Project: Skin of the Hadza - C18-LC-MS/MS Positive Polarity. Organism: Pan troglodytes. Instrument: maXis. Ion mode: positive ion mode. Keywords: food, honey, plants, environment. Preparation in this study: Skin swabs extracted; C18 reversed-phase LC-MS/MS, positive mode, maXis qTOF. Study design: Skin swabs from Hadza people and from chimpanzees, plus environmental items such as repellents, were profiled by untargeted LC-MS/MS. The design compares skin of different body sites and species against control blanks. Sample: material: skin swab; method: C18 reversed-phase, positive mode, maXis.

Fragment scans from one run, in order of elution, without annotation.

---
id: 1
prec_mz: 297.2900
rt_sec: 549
x: [90.9775, 161.0106, 170.1871, 171.1039, 172.1144, 180.1778, 184.8838, 188.1693, 193.1906, 204.9173, 213.1175, 224.0663, 239.1168, 252.8766, 253.2308, 254.2821, 258.2416, 265.9503, 266.1254, 266.1481, 295.2855, 295.3128, 297.2872]
intensity: [23, 25, 8, 23, 24, 19, 32, 15, 24, 16, 32, 6, 18, 28, 20, 45, 25, 3, 21, 16, 26, 10, 100]

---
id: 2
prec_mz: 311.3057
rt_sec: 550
x: [83.0855, 90.9737, 97.0962, 107.9636, 155.1465, 169.1279, 174.0185, 184.8887, 184.9919, 189.8860, 197.1541, 212.0884, 226.9504, 243.9420, 254.1270, 266.1481, 266.2975, 268.2964, 269.2057, 270.1819, 280.1914, 293.2834, 309.1304, 309.3052, 311.3033]
intensity: [72, 54, 53, 36, 55, 29, 55, 54, 10, 20, 36, 31, 38, 77, 39, 20, 41, 29, 37, 33, 41, 50, 56, 18, 100]

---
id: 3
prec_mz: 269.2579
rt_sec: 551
x: [132.9887, 155.0513, 155.0846, 157.1789, 173.0966, 183.0931, 201.1269, 209.1022, 211.1224, 212.0826, 226.2542, 227.2620, 229.1391, 239.1507, 254.1397, 269.2574]
intensity: [26, 33, 35, 37, 30, 11, 27, 45, 21, 32, 48, 21, 25, 23, 33, 100]

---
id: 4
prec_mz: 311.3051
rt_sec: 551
x: [97.8618, 101.0740, 106.9496, 125.0983, 158.9611, 162.0644, 183.1146, 184.9000, 185.8881, 211.1773, 242.9306, 243.8438, 243.9359, 244.9192, 250.1052, 255.1676, 255.8446, 267.1513, 270.1885, 292.2969, 309.2808, 311.3053]
intensity: [2, 19, 17, 12, 31, 13, 12, 13, 13, 18, 11, 15, 15, 6, 7, 8, 12, 10, 8, 17, 16, 100]

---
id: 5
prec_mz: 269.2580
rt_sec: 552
x: [109.8725, 111.1160, 134.0945, 158.1525, 173.0940, 182.8941, 184.8865, 185.0461, 197.1402, 212.1246, 226.1454, 237.1257, 254.0034, 269.2599]
intensity: [12, 16, 30, 24, 5, 20, 24, 15, 26, 27, 28, 17, 2, 100]

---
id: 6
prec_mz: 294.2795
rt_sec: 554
x: [90.9759, 109.1007, 123.1182, 150.1333, 158.9655, 166.1701, 207.1776, 218.9238, 220.1197, 223.1180, 226.9490, 227.9549, 228.1261, 234.1227, 234.1501, 235.1765, 248.2786, 253.2784, 253.9813, 254.1207, 259.2362, 265.2472, 276.1724, 277.1910, 277.2473, 294.2767]
intensity: [35, 20, 18, 35, 70, 36, 45, 17, 22, 17, 75, 24, 38, 28, 8, 26, 32, 35, 36, 18, 21, 20, 26, 20, 23, 100]

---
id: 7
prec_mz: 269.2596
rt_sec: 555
x: [81.0700, 83.0837, 101.0580, 135.0036, 162.0264, 172.0936, 186.1075, 209.1741, 212.1174, 214.1172, 223.1150, 224.9272, 226.1425, 230.1395, 238.1648, 269.2593]
intensity: [18, 17, 11, 9, 13, 13, 8, 16, 13, 13, 12, 11, 5, 3, 3, 100]

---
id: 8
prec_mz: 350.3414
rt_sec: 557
x: [80.9447, 90.9767, 97.1100, 111.1182, 128.1027, 132.9841, 133.0827, 141.1298, 151.1118, 153.1275, 155.0500, 155.1466, 170.1722, 177.1193, 184.1709, 189.1635, 198.1885, 208.1661, 216.9288, 226.1784, 226.9535, 237.1595, 268.2534, 283.8911, 291.3087, 303.3185, 304.2664, 306.2151, 321.3105, 321.3473, 322.3335, 333.2017, 333.3127, 334.2732, 336.3228, 350.3429]
intensity: [6, 13, 8, 9, 5, 5, 6, 4, 7, 7, 7, 6, 9, 8, 4, 7, 7, 6, 7, 6, 7, 7, 5, 6, 5, 7, 8, 5, 14, 7, 7, 5, 10, 6, 7, 100]

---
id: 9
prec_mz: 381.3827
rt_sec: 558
x: [95.0830, 96.9220, 97.1021, 99.1246, 107.9651, 109.1028, 123.0829, 129.1037, 139.1481, 147.0916, 148.9808, 149.1289, 162.1176, 162.9956, 171.1378, 175.9464, 179.1333, 188.1503, 216.9221, 218.0598, 227.1482, 243.9339, 250.2437, 252.8830, 266.2520, 273.0229, 285.1017, 296.0993, 320.3395, 334.2950, 337.3226, 338.3449, 361.1502, 364.3082, 379.3508, 381.3824]
intensity: [17, 14, 15, 18, 29, 13, 24, 17, 16, 14, 15, 16, 19, 17, 15, 27, 14, 17, 16, 20, 17, 16, 16, 17, 17, 19, 15, 14, 14, 19, 13, 21, 12, 15, 15, 100]

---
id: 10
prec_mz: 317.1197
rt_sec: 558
x: [100.9241, 124.0893, 148.9347, 149.0609, 182.8915, 190.0094, 190.0916, 226.1156, 245.0998, 250.1116, 261.1316, 275.1723, 298.3478, 315.0876, 315.1687, 315.2499, 317.1194]
intensity: [3, 36, 28, 16, 17, 23, 20, 22, 22, 28, 28, 17, 30, 29, 22, 24, 100]

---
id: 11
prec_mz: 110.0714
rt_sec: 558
x: [88.2617, 99.5112, 99.9717, 108.5123, 110.0697]
intensity: [43, 28, 27, 34, 100]

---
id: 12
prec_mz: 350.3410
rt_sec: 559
x: [80.9483, 93.0698, 96.9200, 105.0664, 109.1028, 111.9097, 123.1138, 136.0487, 143.1517, 146.9976, 151.0971, 156.1387, 156.1686, 157.1341, 163.1419, 184.1709, 198.0234, 212.1985, 216.9207, 224.0783, 244.8477, 266.2747, 290.2780, 291.1424, 297.1951, 304.2627, 305.2661, 321.3223, 322.3175, 322.9317, 333.3237, 334.2260, 334.3363, 335.0952, 348.2698, 350.3413]
intensity: [4, 3, 6, 4, 6, 4, 4, 6, 5, 4, 5, 4, 5, 3, 4, 5, 5, 6, 7, 4, 6, 5, 4, 4, 6, 4, 6, 10, 5, 5, 5, 5, 6, 4, 4, 100]

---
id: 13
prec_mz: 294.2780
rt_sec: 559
x: [90.9747, 95.0850, 132.9841, 134.0202, 151.0629, 152.0738, 158.9614, 160.1163, 182.0938, 196.2034, 197.0454, 210.0982, 226.9515, 239.1292, 264.2412, 294.2764]
intensity: [47, 11, 13, 25, 11, 15, 100, 12, 26, 18, 25, 13, 28, 20, 11, 75]

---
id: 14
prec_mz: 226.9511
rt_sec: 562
x: [90.9756, 94.9416, 97.0630, 101.9655, 113.0695, 143.9641, 154.1181, 158.0851, 158.1501, 158.9612, 159.2019, 161.9683, 163.9607, 168.9135, 175.9517, 184.0792, 192.1448, 199.0908, 201.1073, 209.1685, 226.9547]
intensity: [100, 33, 24, 20, 22, 15, 6, 29, 21, 85, 3, 27, 26, 30, 15, 23, 22, 17, 26, 26, 20]

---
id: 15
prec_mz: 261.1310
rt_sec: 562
x: [114.0547, 138.9067, 139.0707, 147.0771, 148.0118, 154.8149, 158.9186, 218.1420, 218.1832, 219.1710, 245.1310, 256.0101, 261.1312]
intensity: [10, 1, 8, 8, 8, 1, 1, 4, 7, 6, 1, 6, 100]

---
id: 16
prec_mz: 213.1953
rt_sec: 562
x: [140.0502, 153.1644, 171.1092, 195.0911, 196.1269, 213.1965]
intensity: [29, 23, 22, 22, 25, 100]

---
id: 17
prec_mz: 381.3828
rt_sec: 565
x: [95.0869, 107.9657, 127.1481, 140.9032, 155.1838, 155.9674, 175.0115, 194.1896, 197.0705, 197.1850, 202.1406, 211.2208, 218.0804, 219.2152, 226.9506, 251.1756, 266.2521, 307.2737, 308.1561, 309.0468, 310.9160, 320.3289, 321.3090, 334.3169, 337.3099, 338.3386, 339.3341, 339.3752, 341.2449, 355.2353, 363.3148, 364.3215, 366.3300, 379.3358, 379.3774, 381.3807]
intensity: [23, 25, 31, 21, 37, 22, 22, 17, 16, 18, 29, 28, 34, 20, 18, 20, 28, 20, 15, 13, 17, 16, 27, 27, 13, 22, 28, 27, 28, 21, 17, 36, 24, 17, 30, 100]

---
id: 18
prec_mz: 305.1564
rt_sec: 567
x: [122.9286, 134.9956, 156.0320, 169.0505, 184.0981, 184.8785, 190.1657, 190.8957, 192.1752, 193.9819, 196.8167, 201.0707, 202.9017, 207.1119, 218.9180, 219.0798, 221.8636, 245.1123, 248.8085, 257.1407, 274.1542, 301.7920, 301.8680, 302.0027, 303.0955, 303.1370, 303.1682, 305.1579]
intensity: [1, 12, 10, 11, 15, 9, 16, 10, 13, 1, 5, 14, 21, 13, 15, 12, 10, 11, 6, 17, 11, 4, 13, 9, 10, 10, 4, 100]

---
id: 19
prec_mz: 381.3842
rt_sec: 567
x: [97.1022, 111.1140, 121.0971, 123.1161, 135.0002, 157.1366, 224.0784, 224.2064, 226.1755, 226.9579, 242.2230, 243.9434, 257.0100, 268.1566, 280.1184, 296.8662, 303.1682, 303.2928, 308.2909, 320.2969, 322.2890, 330.2651, 337.3247, 338.3372, 340.8337, 349.1721, 350.2243, 351.2594, 362.3151, 363.3129, 364.3046, 364.3617, 379.2278, 379.3736, 379.4250, 381.3872]
intensity: [39, 28, 22, 24, 18, 20, 26, 22, 27, 28, 20, 28, 28, 24, 27, 30, 24, 20, 29, 49, 20, 22, 51, 93, 22, 19, 32, 24, 24, 19, 16, 28, 19, 16, 23, 100]

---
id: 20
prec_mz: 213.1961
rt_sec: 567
x: [98.0704, 119.0600, 150.0652, 170.1883, 171.1014, 195.0883, 213.1930]
intensity: [12, 36, 15, 37, 13, 16, 100]

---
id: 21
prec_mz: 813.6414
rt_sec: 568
x: [111.1140, 130.1042, 147.1182, 163.0328, 166.0985, 216.9222, 218.9210, 229.1544, 234.9389, 271.1111, 283.2547, 283.3120, 284.2738, 327.8811, 352.9046, 365.1361, 375.1962, 406.9903, 423.7609, 432.7632, 474.3229, 479.4374, 606.5342, 633.7186, 675.3776, 676.8871, 785.5297, 799.4998, 809.6859, 810.7018, 811.2355, 811.5471, 811.6094, 811.7849, 812.0286, 813.6448]
intensity: [15, 20, 12, 13, 12, 24, 12, 16, 17, 13, 22, 15, 14, 13, 12, 13, 14, 18, 16, 16, 13, 16, 12, 14, 20, 12, 15, 18, 16, 19, 13, 14, 16, 19, 18, 100]

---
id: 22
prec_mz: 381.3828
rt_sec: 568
x: [85.1021, 90.9757, 100.1069, 127.0786, 156.9946, 180.1780, 189.0350, 200.8678, 202.0728, 226.9566, 237.2178, 245.1186, 247.0335, 252.1186, 254.0480, 255.2473, 267.1223, 268.8701, 277.2939, 294.9032, 296.1336, 299.0042, 313.8431, 321.3368, 338.3436, 339.3891, 340.3420, 348.3181, 363.2997, 364.2780, 364.3186, 364.7260, 368.2657, 379.1849, 379.3654, 381.3849]
intensity: [34, 21, 34, 28, 39, 39, 28, 23, 36, 35, 30, 31, 30, 29, 19, 23, 23, 37, 29, 34, 26, 21, 25, 20, 66, 19, 22, 23, 28, 39, 58, 22, 26, 32, 30, 100]

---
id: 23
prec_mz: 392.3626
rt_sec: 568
x: [82.9425, 90.9777, 123.1161, 149.0197, 152.0739, 154.1206, 167.0350, 184.8975, 191.0303, 195.1189, 196.8529, 200.9551, 209.2347, 224.0721, 225.0825, 226.9506, 252.0555, 255.0535, 255.0853, 266.0575, 268.9516, 277.0919, 280.2615, 280.3015, 284.8199, 320.3254, 322.2391, 325.2261, 333.3507, 346.9244, 348.3145, 349.3690, 349.4136, 375.3206, 376.3408, 392.3620]
intensity: [18, 22, 24, 21, 24, 12, 20, 11, 16, 10, 16, 21, 20, 24, 26, 32, 20, 33, 16, 14, 18, 12, 20, 17, 40, 18, 21, 15, 25, 11, 19, 25, 17, 18, 18, 100]

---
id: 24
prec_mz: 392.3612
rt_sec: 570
x: [80.9448, 85.0507, 90.9909, 133.0782, 149.0305, 158.9613, 167.0357, 182.1878, 195.1189, 197.0594, 208.8840, 214.2017, 219.1740, 224.0695, 232.8985, 254.1241, 256.9590, 269.9568, 280.1717, 281.2643, 291.3020, 322.2498, 323.1534, 332.9370, 333.3544, 340.2027, 344.9276, 345.7700, 349.1907, 349.3592, 350.3694, 376.3524, 377.3250, 390.2637, 390.3147, 392.3618]
intensity: [18, 19, 25, 20, 30, 22, 27, 18, 24, 35, 17, 16, 26, 22, 23, 24, 18, 19, 19, 22, 18, 24, 13, 22, 14, 17, 19, 30, 22, 29, 14, 14, 20, 30, 21, 100]

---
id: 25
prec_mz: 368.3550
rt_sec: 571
x: [85.1039, 95.0850, 97.1002, 107.9864, 111.1119, 114.0908, 139.1482, 153.1620, 160.9149, 175.0957, 180.1060, 184.8867, 216.9457, 224.1945, 232.9016, 252.2323, 282.9607, 288.1346, 294.2856, 296.2740, 299.1624, 302.2414, 309.1552, 315.3137, 321.2834, 324.8641, 326.1806, 329.1749, 341.0026, 350.3025, 350.3509, 351.2446, 366.1360, 366.2654, 366.3529, 368.3497]
intensity: [23, 32, 19, 38, 25, 30, 26, 27, 30, 29, 18, 35, 15, 25, 14, 26, 26, 14, 20, 18, 20, 20, 16, 22, 26, 16, 34, 31, 22, 16, 18, 30, 29, 25, 25, 100]

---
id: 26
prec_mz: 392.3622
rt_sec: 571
x: [90.9776, 101.0681, 109.0988, 120.9877, 124.1064, 125.8356, 129.0970, 149.0257, 153.1571, 155.0625, 158.9638, 195.1245, 198.2250, 203.1057, 212.0828, 218.1275, 218.9122, 226.9435, 245.1248, 255.0822, 260.8941, 279.2307, 296.2466, 322.3105, 336.1736, 347.3615, 351.3265, 351.3824, 375.3349, 377.3249, 390.2951, 392.3635]
intensity: [32, 14, 22, 28, 15, 5, 19, 17, 22, 26, 17, 18, 2, 20, 24, 17, 21, 25, 18, 23, 15, 19, 19, 25, 32, 9, 10, 21, 23, 27, 14, 100]

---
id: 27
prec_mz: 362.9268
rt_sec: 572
x: [90.9767, 107.9658, 130.0975, 138.0948, 158.9647, 161.0147, 161.0461, 180.0740, 224.0755, 226.9518, 227.2053, 227.9506, 240.9715, 249.1066, 250.0803, 256.2298, 257.0579, 259.1404, 267.1776, 294.9319, 296.2979, 296.8560, 301.1948, 302.0650, 319.9590, 321.3333, 344.2301, 359.8783, 361.1445, 361.2224, 361.2639, 361.2979, 361.3583]
intensity: [22, 18, 25, 15, 49, 16, 17, 21, 18, 97, 10, 34, 16, 10, 13, 13, 18, 18, 12, 18, 22, 15, 21, 14, 14, 23, 12, 12, 100, 16, 14, 11, 21]

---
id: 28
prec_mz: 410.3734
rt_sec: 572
x: [82.9425, 85.0636, 97.0992, 111.1224, 143.1162, 154.1330, 177.1644, 185.0084, 189.1581, 195.1606, 205.0911, 206.8831, 216.9243, 218.9328, 219.2123, 225.0825, 226.9471, 243.9403, 266.1776, 294.2413, 315.2960, 331.3082, 338.3342, 344.8538, 348.3213, 349.3306, 350.3434, 355.1904, 366.3390, 367.3812, 372.1562, 376.3235, 376.7151, 408.2026, 408.3472, 410.3738]
intensity: [14, 15, 16, 16, 13, 20, 17, 14, 15, 14, 15, 17, 24, 13, 17, 19, 14, 17, 15, 15, 17, 16, 32, 13, 16, 18, 23, 16, 16, 17, 16, 63, 13, 18, 14, 100]

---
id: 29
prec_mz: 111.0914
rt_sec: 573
x: [110.0733, 111.0219, 111.0667, 111.0749, 111.0913]
intensity: [16, 19, 21, 29, 100]

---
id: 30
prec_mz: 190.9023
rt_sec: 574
x: [107.0587, 119.0471, 123.9736, 133.0737, 134.0732, 150.0628]
intensity: [68, 80, 31, 100, 38, 50]

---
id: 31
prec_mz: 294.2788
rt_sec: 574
x: [90.9761, 99.1089, 100.8923, 109.0988, 134.0272, 151.1192, 155.0501, 158.9585, 159.1669, 164.0550, 177.1670, 182.1869, 183.0987, 193.8131, 213.1091, 221.1831, 226.9499, 226.9754, 227.9535, 235.1340, 243.2081, 250.0961, 259.0893, 265.2442, 268.1827, 272.1139, 277.1946, 277.2509, 294.2787]
intensity: [99, 28, 2, 14, 14, 6, 20, 54, 25, 10, 22, 16, 11, 32, 23, 22, 100, 24, 16, 14, 5, 9, 18, 18, 9, 14, 11, 18, 71]

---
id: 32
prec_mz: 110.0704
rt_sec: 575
x: [88.8380, 91.1351, 99.5116, 100.0891, 108.5181, 110.0723]
intensity: [2, 2, 18, 11, 26, 100]

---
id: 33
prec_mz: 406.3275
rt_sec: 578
x: [124.0843, 184.8868, 193.1384, 202.9896, 207.1664, 213.0104, 213.1933, 220.1583, 221.1749, 226.9537, 250.1767, 251.0780, 254.1464, 266.1722, 270.9771, 283.2586, 305.2733, 309.1413, 320.8560, 322.1465, 335.7983, 336.3122, 337.0988, 345.2121, 350.1091, 360.3227, 360.9731, 361.3337, 362.2925, 362.3342, 362.3683, 367.1717, 402.8098, 406.3299]
intensity: [8, 8, 7, 9, 14, 8, 2, 10, 9, 8, 11, 3, 10, 12, 11, 10, 10, 7, 10, 10, 3, 6, 13, 14, 8, 10, 8, 7, 10, 3, 2, 8, 3, 100]

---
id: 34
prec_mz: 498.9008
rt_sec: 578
x: [92.9817, 129.0993, 133.0906, 134.9957, 155.0526, 158.9638, 184.8904, 208.9501, 216.9206, 221.0413, 224.0801, 226.9498, 232.9017, 236.9240, 265.1083, 298.1661, 300.8982, 323.1893, 330.2039, 357.1942, 362.9362, 363.9482, 364.9578, 366.1438, 370.0192, 393.0811, 412.2618, 413.1908, 451.8586, 456.3312, 456.4175, 479.3942, 482.0314, 496.3710, 496.5704, 497.3771]
intensity: [21, 24, 19, 19, 26, 28, 24, 23, 28, 30, 37, 100, 22, 24, 32, 23, 23, 23, 28, 23, 23, 34, 23, 31, 21, 18, 19, 24, 18, 20, 25, 23, 24, 23, 24, 39]

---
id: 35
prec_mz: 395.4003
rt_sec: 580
x: [95.0851, 120.9900, 168.1342, 179.9700, 182.0484, 184.8868, 186.0809, 214.9270, 216.9165, 226.9494, 229.0973, 254.0957, 255.0569, 258.0567, 266.8528, 268.9615, 291.3124, 322.3125, 337.1001, 338.1853, 348.2516, 349.3321, 350.3361, 351.3416, 352.3373, 354.2993, 364.2176, 367.2022, 377.3291, 378.3377, 379.3129, 380.3140, 393.2097, 393.2664, 393.3850, 395.3995]
intensity: [36, 24, 27, 26, 19, 21, 23, 28, 25, 49, 25, 20, 38, 28, 23, 22, 22, 27, 27, 23, 25, 20, 19, 33, 27, 19, 39, 19, 28, 21, 21, 28, 34, 23, 37, 100]

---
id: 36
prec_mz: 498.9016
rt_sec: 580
x: [87.0463, 89.0611, 90.9778, 132.9889, 158.9642, 174.9695, 180.9876, 183.0423, 205.1111, 210.0495, 226.9525, 227.9522, 236.7588, 242.8393, 246.0597, 252.8802, 294.9261, 295.0878, 296.9864, 316.2996, 337.1003, 342.0683, 357.2581, 362.0088, 362.9269, 363.7889, 369.7860, 373.1927, 413.0130, 424.3589, 430.9116, 440.3278, 454.8388, 460.2313, 481.2984, 496.8274]
intensity: [49, 39, 40, 33, 69, 41, 27, 44, 63, 26, 100, 30, 32, 42, 37, 29, 37, 36, 34, 29, 26, 30, 28, 28, 37, 41, 28, 34, 31, 37, 45, 27, 33, 28, 34, 38]

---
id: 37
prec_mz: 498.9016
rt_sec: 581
x: [158.9642, 170.2081, 184.2115, 186.0782, 190.1192, 212.0742, 216.9634, 224.0726, 226.9502, 227.9556, 233.9892, 241.2957, 243.9342, 260.9327, 294.9307, 295.1151, 297.0446, 300.9948, 301.2640, 317.1134, 321.2479, 327.8813, 332.8538, 334.1391, 361.9899, 362.3267, 383.7712, 406.2529, 408.3193, 417.1650, 428.0366, 430.9123, 455.3478, 464.7421, 497.2308, 497.3779]
intensity: [16, 29, 24, 26, 22, 38, 23, 18, 100, 19, 25, 24, 27, 38, 19, 18, 32, 41, 27, 20, 20, 25, 17, 21, 20, 25, 36, 26, 21, 24, 21, 23, 25, 27, 18, 24]

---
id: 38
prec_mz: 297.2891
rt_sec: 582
x: [90.9948, 93.0009, 125.1252, 134.0549, 160.9705, 167.0712, 171.1198, 174.0110, 182.8971, 183.0504, 184.8854, 187.1048, 190.8986, 207.0234, 210.2253, 214.1466, 215.1165, 226.9448, 227.9462, 227.9973, 230.0252, 242.0963, 252.8799, 253.1680, 254.2924, 281.2678, 295.2791, 297.2892]
intensity: [24, 9, 13, 15, 4, 13, 10, 23, 5, 16, 25, 13, 9, 13, 2, 7, 13, 16, 12, 18, 15, 16, 16, 11, 21, 16, 15, 100]

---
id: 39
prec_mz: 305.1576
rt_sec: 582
x: [90.9763, 106.9107, 113.0569, 114.0612, 161.8698, 167.0429, 220.0699, 224.1143, 236.8353, 236.9241, 249.1287, 249.1507, 259.1886, 262.1546, 264.9756, 265.0436, 266.8723, 273.1119, 276.1629, 279.8159, 281.8917, 302.2483, 303.1961, 305.1577]
intensity: [17, 1, 9, 10, 1, 8, 9, 12, 19, 8, 5, 14, 12, 10, 3, 4, 4, 10, 8, 8, 7, 1, 6, 100]

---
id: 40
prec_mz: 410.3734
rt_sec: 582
x: [83.0857, 90.9777, 97.1003, 142.9878, 165.1059, 167.1431, 182.1906, 199.1668, 210.1907, 216.9224, 217.0747, 226.9482, 231.2148, 240.8512, 241.1939, 241.9633, 250.1748, 250.2188, 261.2155, 277.2874, 296.1031, 315.3174, 333.2638, 338.2512, 339.3454, 348.3318, 362.3418, 365.3530, 366.3531, 367.3715, 371.1460, 376.3235, 394.3436, 408.2441, 408.3417, 410.3775]
intensity: [18, 17, 14, 18, 17, 14, 14, 17, 14, 26, 18, 14, 21, 15, 17, 14, 16, 14, 17, 17, 20, 16, 14, 19, 15, 19, 19, 14, 14, 20, 31, 21, 18, 14, 24, 100]
